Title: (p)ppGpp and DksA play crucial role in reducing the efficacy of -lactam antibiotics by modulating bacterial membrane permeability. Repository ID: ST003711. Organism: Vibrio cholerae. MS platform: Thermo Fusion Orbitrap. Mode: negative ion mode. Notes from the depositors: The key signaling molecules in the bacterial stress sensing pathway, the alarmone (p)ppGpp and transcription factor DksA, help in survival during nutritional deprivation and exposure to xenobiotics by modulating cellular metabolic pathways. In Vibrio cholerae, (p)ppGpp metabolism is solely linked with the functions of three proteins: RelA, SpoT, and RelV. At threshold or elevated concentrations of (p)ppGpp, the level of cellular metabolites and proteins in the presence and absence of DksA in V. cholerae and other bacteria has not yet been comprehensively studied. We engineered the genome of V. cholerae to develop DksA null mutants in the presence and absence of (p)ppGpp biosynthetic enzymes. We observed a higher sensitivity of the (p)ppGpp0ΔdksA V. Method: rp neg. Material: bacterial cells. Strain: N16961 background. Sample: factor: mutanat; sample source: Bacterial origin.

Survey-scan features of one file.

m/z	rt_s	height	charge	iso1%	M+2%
192.9326	3	3.3e4	-	-	-
278.9027	3	2.7e4	-	-	-
205.9233	3	2.7e4	-	-	-
178.9043	3	1.9e4	-	-	-
212.8847	7	2.8e4	-	-	-
540.8214	7	1.4e4	-	-	-
488.8080	8	5.8e3	-	-	-
608.8090	8	3.4e3	-	-	-
115.0147	8	3.4e3	-	-	-
423.8365	8	3.4e3	-	-	-
215.8804	10	9.7e3	-	-	-
327.9070	10	4.4e3	-	-	-
410.8650	10	3.0e3	-	-	-
592.7303	12	6.1e3	-	-	-
384.8624	12	4.6e3	-	-	-
177.0404	12	3.6e3	-	-	-
91.0140	14	1.5e4	-	-	-
88.9879	14	5.2e3	-	-	-
257.9549	14	4.4e3	-	-	-
173.0067	14	3.6e3	-	-	-
176.9980	16	4.9e3	-	-	-
462.8784	16	4.2e3	-	-	-
246.9652	16	4.1e3	-	-	-
439.8366	16	3.9e3	-	-	-
185.9473	17	5.5e3	-	-	-
166.9243	17	3.3e3	-	-	-
250.1450	17	3.1e3	-	-	-
136.8630	19	3.4e4	-	-	-
90.9926	19	1.3e4	-	-	-
474.8341	19	9.8e3	-	-	-
392.8338	19	4.7e3	-	-	-
149.9367	19	3.7e3	-	-	-
312.8597	19	3.1e3	-	-	-
111.0198	21	2.9e4	-	-	-
230.7664	21	7.2e3	-	-	-
232.7640	21	7.1e3	-	-	-
91.0146	21	6.8e3	-	-	-
542.8221	21	5.2e3	-	-	-
76.0119	21	5.1e3	-	-	-
98.9557	21	4.7e3	-	-	-
